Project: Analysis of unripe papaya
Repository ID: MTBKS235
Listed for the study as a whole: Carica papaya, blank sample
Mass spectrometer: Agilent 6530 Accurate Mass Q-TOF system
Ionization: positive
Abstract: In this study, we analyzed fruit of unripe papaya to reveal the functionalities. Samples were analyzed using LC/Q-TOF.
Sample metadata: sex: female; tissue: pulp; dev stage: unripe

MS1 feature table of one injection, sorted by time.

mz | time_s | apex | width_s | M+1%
115.085 | 2245 | 2.0e3 | 12 | -
420.324 | 2245 | 5.2e3 | 1 | 28
488.400 | 2245 | 4.9e3 | 1 | -
684.565 | 2245 | 1.9e3 | 1 | -
244.191 | 2246 | 2.8e3 | 5 | -
839.623 | 2246 | 1.8e3 | 2 | -
565.756 | 2248 | 2.8e3 | 8 | 117
839.612 | 2248 | 2.1e3 | 2 | -
684.194 | 2248 | 1.8e3 | 7 | -
518.398 | 2248 | 1.8e3 | 2 | -
398.229 | 2248 | 3.9e3 | 8 | -
172.096 | 2248 | 1.6e3 | 2 | -
228.194 | 2249 | 4.9e3 | 15 | 18
759.215 | 2249 | 4.1e3 | 9 | -
614.783 | 2249 | 2.4e3 | 4 | 65
179.067 | 2249 | 1.6e3 | 5 | -
722.183 | 2249 | 1.6e3 | 3 | -
163.074 | 2249 | 4.5e3 | 48 | -
760.213 | 2249 | 3.4e3 | 8 | -
369.425 | 2249 | 3.1e3 | 15 | -
279.157 | 2249 | 2.6e3 | 9 | -
684.551 | 2249 | 2.4e3 | 8 | 45
840.120 | 2249 | 2.0e3 | 11 | -
712.594 | 2249 | 1.8e3 | 6 | -
172.098 | 2250 | 2.3e3 | 4 | -
130.050 | 2250 | 1.8e3 | 10 | -
629.795 | 2250 | 1.8e3 | 5 | -
516.419 | 2250 | 1.7e3 | 7 | 42
392.285 | 2251 | 2.2e3 | 13 | -
433.329 | 2251 | 1.9e3 | 8 | -
629.132 | 2252 | 2.6e3 | 11 | -
839.617 | 2252 | 2.1e3 | 4 | -
761.210 | 2252 | 1.8e3 | 6 | -
699.585 | 2252 | 1.7e3 | 3 | -
628.377 | 2252 | 3.7e3 | 18 | -
489.394 | 2252 | 1.8e3 | 9 | -
722.518 | 2252 | 1.7e3 | 8 | -
684.564 | 2252 | 2.4e3 | 3 | -
130.052 | 2252 | 1.9e3 | 7 | -
149.022 | 2253 | 3.5e3 | 12 | -
698.581 | 2253 | 3.0e3 | 8 | -
629.471 | 2254 | 3.0e3 | 1 | -
444.387 | 2254 | 2.6e3 | 13 | 35
420.321 | 2255 | 5.2e3 | 2 | -
172.100 | 2255 | 1.9e3 | 2 | -
760.225 | 2255 | 3.3e3 | 2 | -
427.378 | 2255 | 3.3e3 | 2 | -
516.428 | 2255 | 1.6e3 | 3 | -
698.590 | 2255 | 3.0e3 | 2 | -
244.188 | 2255 | 2.7e3 | 10 | -
629.802 | 2255 | 1.8e3 | 6 | -
149.025 | 2256 | 3.1e3 | 2 | -
130.158 | 2256 | 1.7e3 | 19 | -
761.221 | 2256 | 1.7e3 | 6 | -
488.392 | 2256 | 5.0e3 | 18 | -
565.763 | 2256 | 2.5e3 | 9 | 30
279.162 | 2256 | 2.0e3 | 2 | -
420.316 | 2256 | 5.2e3 | 4 | -
712.597 | 2256 | 2.0e3 | 2 | -
433.333 | 2256 | 1.7e3 | 3 | -
760.215 | 2257 | 3.4e3 | 4 | -
698.585 | 2257 | 3.2e3 | 8 | 54
684.198 | 2257 | 1.6e3 | 6 | -
712.589 | 2257 | 1.6e3 | 1 | 59
759.216 | 2257 | 4.2e3 | 3 | -
179.070 | 2257 | 1.7e3 | 5 | -
663.455 | 2257 | 1.6e3 | 4 | -
427.372 | 2258 | 3.4e3 | 14 | -
340.381 | 2258 | 2.9e3 | 3 | -
712.598 | 2258 | 1.7e3 | 2 | -
172.101 | 2258 | 2.0e3 | 3 | -
629.129 | 2259 | 2.0e3 | 2 | -
614.792 | 2259 | 2.7e3 | 10 | 71
761.215 | 2259 | 2.0e3 | 4 | 45
226.182 | 2260 | 3.0e3 | 2 | -
392.290 | 2260 | 2.1e3 | 4 | -
433.328 | 2260 | 1.9e3 | 4 | -
444.389 | 2260 | 2.3e3 | 30 | -
420.320 | 2261 | 4.3e3 | 4 | -
540.534 | 2261 | 2.0e3 | 3 | 55
761.228 | 2261 | 2.1e3 | 5 | -
707.515 | 2261 | 1.8e3 | 9 | -
712.603 | 2261 | 1.8e3 | 5 | 58
239.131 | 2261 | 3.8e3 | 6 | -
172.099 | 2261 | 2.2e3 | 3 | -
228.198 | 2262 | 3.9e3 | 2 | -
149.024 | 2262 | 3.0e3 | 6 | -
433.333 | 2262 | 1.9e3 | 3 | -
244.192 | 2262 | 2.5e3 | 4 | -
432.195 | 2262 | 1.7e3 | 4 | -
171.151 | 2262 | 2.6e3 | 4 | -
614.467 | 2263 | 2.9e3 | 10 | 76
684.557 | 2263 | 2.7e3 | 9 | -
163.131 | 2263 | 2.3e3 | 3 | -
447.349 | 2263 | 1.6e3 | 1 | -
540.540 | 2263 | 1.8e3 | 2 | -
516.427 | 2263 | 1.7e3 | 5 | -
629.132 | 2264 | 2.0e3 | 18 | -
172.097 | 2264 | 1.8e3 | 5 | -
226.178 | 2264 | 3.1e3 | 5 | -
